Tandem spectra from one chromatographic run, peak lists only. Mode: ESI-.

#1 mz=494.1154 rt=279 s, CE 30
154.017 ... 100.00

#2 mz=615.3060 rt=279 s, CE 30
61.989 ... 100.00; 374.987 ... 7.45; 552.302 ... 9.03; 552.313 ... 36.13; 552.322 ... 18.07; 571.257 ... 45.95; 615.300 ... 85.84

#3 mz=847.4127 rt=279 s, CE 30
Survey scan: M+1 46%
559.190 ... 19.32; 787.396 ... 100.00

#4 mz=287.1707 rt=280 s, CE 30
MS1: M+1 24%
46.995 ... 21.89; 131.083 ... 60.94; 227.203 ... 56.15; 245.151 ... 100.00

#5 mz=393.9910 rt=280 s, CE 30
59.015 ... 13.64; 94.980 ... 5.77; 154.020 ... 66.11; 214.068 ... 8.66; 236.009 ... 100.00; 251.985 ... 46.97; 303.971 ... 51.56

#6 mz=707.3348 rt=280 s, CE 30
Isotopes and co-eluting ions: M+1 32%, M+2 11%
154.017 ... 100.00

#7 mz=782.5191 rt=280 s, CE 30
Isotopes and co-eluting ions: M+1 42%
782.442 ... 12.61; 782.481 ... 16.82; 782.506 ... 100.00; 782.530 ... 67.29

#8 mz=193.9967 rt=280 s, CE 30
59.013 ... 15.73; 94.985 ... 59.86; 149.063 ... 100.00

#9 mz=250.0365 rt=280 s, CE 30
61.991 ... 22.83; 79.956 ... 64.80; 94.028 ... 31.62; 120.996 ... 19.94; 136.995 ... 12.73; 235.121 ... 100.00

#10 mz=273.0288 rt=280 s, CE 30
61.991 ... 17.65; 96.960 ... 19.86; 273.029 ... 100.00

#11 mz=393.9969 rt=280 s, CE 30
59.013 ... 14.28; 154.017 ... 100.00; 218.990 ... 18.35; 236.005 ... 9.52; 251.981 ... 68.90; 333.970 ... 11.33

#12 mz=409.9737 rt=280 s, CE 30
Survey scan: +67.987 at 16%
373.939 ... 100.00

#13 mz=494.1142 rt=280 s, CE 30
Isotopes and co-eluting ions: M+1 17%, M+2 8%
154.017 ... 100.00

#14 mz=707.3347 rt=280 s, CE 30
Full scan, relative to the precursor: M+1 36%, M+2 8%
154.017 ... 100.00

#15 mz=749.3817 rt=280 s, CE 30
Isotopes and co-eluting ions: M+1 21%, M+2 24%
154.016 ... 100.00

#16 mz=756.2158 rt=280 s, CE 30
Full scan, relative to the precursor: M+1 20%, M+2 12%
154.020 ... 100.00; 356.702 ... 20.75

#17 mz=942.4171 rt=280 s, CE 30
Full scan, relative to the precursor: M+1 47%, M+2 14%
154.019 ... 100.00; 942.416 ... 95.90

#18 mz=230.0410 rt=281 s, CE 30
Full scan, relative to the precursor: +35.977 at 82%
59.015 ... 100.00

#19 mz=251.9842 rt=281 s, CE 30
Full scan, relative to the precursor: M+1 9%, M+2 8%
59.014 ... 100.00; 94.979 ... 18.13; 134.945 ... 43.21; 150.941 ... 22.85; 178.933 ... 74.61

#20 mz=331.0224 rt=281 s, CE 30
79.957 ... 5.62; 154.017 ... 100.00

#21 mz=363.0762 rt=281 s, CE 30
59.015 ... 56.25; 72.991 ... 37.55; 154.020 ... 100.00

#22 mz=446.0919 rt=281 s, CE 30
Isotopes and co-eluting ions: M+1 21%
154.014 ... 15.06; 266.138 ... 11.88; 446.093 ... 100.00

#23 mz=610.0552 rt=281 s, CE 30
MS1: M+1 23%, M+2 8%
154.019 ... 47.85; 273.933 ... 27.34; 330.989 ... 30.08; 331.942 ... 30.10; 454.028 ... 35.21; 456.010 ... 23.54; 456.023 ... 100.00; 456.043 ... 94.14; 500.007 ... 36.96; 502.010 ... 49.37; 532.038 ... 19.06; 532.056 ... 38.13

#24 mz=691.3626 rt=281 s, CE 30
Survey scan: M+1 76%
647.341 ... 21.51; 691.354 ... 100.00

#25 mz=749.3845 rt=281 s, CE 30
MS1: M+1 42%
154.017 ... 100.00

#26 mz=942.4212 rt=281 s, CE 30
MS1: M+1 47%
154.013 ... 100.00; 154.023 ... 77.82

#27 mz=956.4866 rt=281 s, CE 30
956.501 ... 100.00; 956.541 ... 22.08

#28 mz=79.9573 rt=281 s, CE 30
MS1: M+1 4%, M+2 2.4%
79.956 ... 100.00

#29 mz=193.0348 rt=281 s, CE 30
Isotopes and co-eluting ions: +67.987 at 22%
72.994 ... 100.00

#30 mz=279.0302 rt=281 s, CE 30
100.936 ... 3.63; 124.009 ... 21.42; 126.949 ... 2.71; 154.020 ... 100.00; 154.944 ... 2.99; 161.071 ... 12.21; 234.934 ... 7.37

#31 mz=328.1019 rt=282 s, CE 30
46.999 ... 16.37; 61.988 ... 18.80; 154.021 ... 100.00

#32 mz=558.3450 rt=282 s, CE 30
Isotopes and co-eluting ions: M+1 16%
528.324 ... 15.10; 528.345 ... 26.83; 558.342 ... 100.00

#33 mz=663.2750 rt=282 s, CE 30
124.009 ... 1.21; 154.018 ... 1.35; 294.124 ... 5.58; 471.198 ... 7.07; 504.181 ... 14.62; 504.197 ... 2.44; 530.206 ... 2.50; 619.229 ... 8.10; 619.262 ... 13.50; 661.165 ... 11.16; 663.281 ... 100.00

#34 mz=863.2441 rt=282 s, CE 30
845.215 ... 7.89; 845.245 ... 3.95; 863.247 ... 100.00

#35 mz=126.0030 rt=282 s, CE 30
81.953 ... 100.00

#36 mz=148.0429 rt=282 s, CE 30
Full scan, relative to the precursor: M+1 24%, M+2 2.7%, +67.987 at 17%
46.997 ... 100.00

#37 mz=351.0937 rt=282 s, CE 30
59.014 ... 43.75; 308.098 ... 100.00

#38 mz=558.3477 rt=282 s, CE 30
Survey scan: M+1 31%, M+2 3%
154.022 ... 4.02; 528.319 ... 16.13; 528.341 ... 69.48; 558.346 ... 100.00

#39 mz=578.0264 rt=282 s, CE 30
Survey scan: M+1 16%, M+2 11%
154.012 ... 46.58; 454.028 ... 100.00

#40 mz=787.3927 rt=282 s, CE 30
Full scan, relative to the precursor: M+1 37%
559.169 ... 27.44; 559.196 ... 17.64; 559.206 ... 15.67; 577.210 ... 11.94; 787.395 ... 100.00

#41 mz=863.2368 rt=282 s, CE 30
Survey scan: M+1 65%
845.211 ... 74.98; 845.237 ... 100.00

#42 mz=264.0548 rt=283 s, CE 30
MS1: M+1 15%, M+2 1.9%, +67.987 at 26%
109.014 ... 63.53; 120.024 ... 100.00; 138.057 ... 71.48

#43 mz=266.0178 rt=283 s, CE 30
59.011 ... 3.73; 96.963 ... 47.78; 124.007 ... 100.00

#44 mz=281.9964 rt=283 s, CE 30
42.006 ... 59.18; 119.974 ... 100.00; 124.005 ... 33.89; 202.045 ... 51.90

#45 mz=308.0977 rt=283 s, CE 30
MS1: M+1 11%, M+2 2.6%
128.035 ... 100.00

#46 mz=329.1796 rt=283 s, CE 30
46.999 ... 60.60; 88.039 ... 82.91; 128.036 ... 100.00; 130.086 ... 25.20; 267.174 ... 36.11

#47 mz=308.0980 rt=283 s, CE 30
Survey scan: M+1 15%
128.035 ... 100.00

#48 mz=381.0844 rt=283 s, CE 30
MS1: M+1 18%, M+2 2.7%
59.011 ... 17.98; 72.994 ... 100.00; 113.020 ... 29.86; 141.002 ... 33.35; 289.084 ... 15.92; 367.091 ... 17.94

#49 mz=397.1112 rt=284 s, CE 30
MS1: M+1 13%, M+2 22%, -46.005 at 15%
86.021 ... 7.76; 217.002 ... 80.08; 217.040 ... 49.29; 247.065 ... 52.59; 397.111 ... 100.00

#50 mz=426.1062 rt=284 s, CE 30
43.018 ... 3.07; 138.058 ... 16.48; 168.065 ... 100.00; 391.130 ... 9.25

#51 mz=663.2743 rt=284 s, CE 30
460.144 ... 8.87; 504.186 ... 12.07; 619.264 ... 6.18; 663.284 ... 100.00

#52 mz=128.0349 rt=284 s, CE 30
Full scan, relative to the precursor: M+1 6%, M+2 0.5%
82.030 ... 100.00

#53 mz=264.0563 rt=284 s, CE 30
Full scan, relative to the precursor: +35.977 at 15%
94.070 ... 100.00; 138.053 ... 40.38

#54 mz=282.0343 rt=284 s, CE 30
42.003 ... 29.10; 118.977 ... 48.97; 119.980 ... 86.08; 124.009 ... 100.00; 161.990 ... 28.56; 202.052 ... 79.79

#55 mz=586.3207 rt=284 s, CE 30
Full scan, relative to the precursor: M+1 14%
542.285 ... 93.75; 586.319 ... 100.00

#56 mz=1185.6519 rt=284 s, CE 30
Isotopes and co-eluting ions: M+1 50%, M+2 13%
401.046 ... 1.16; 401.352 ... 1.16; 403.899 ... 2.92; 957.448 ... 2.69; 1185.652 ... 100.00

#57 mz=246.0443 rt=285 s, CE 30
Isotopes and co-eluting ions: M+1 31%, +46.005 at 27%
59.015 ... 21.79; 108.045 ... 58.98; 138.059 ... 100.00

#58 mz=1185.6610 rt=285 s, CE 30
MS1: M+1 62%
931.436 ... 0.83; 957.455 ... 1.41; 1167.860 ... 1.55; 1185.663 ... 100.00

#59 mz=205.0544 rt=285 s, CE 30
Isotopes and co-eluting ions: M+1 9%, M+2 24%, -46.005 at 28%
59.015 ... 100.00

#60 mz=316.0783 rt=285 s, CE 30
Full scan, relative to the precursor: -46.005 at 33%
61.990 ... 100.00; 71.015 ... 21.41; 256.236 ... 40.67

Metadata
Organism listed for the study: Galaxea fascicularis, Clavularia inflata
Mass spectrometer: ABI Sciex 6600 TripleTOF
Treatment: heat stress (33 °C)
Method: HILIC, negative mode
Time: 72 h
Material: whole coral holobiont
This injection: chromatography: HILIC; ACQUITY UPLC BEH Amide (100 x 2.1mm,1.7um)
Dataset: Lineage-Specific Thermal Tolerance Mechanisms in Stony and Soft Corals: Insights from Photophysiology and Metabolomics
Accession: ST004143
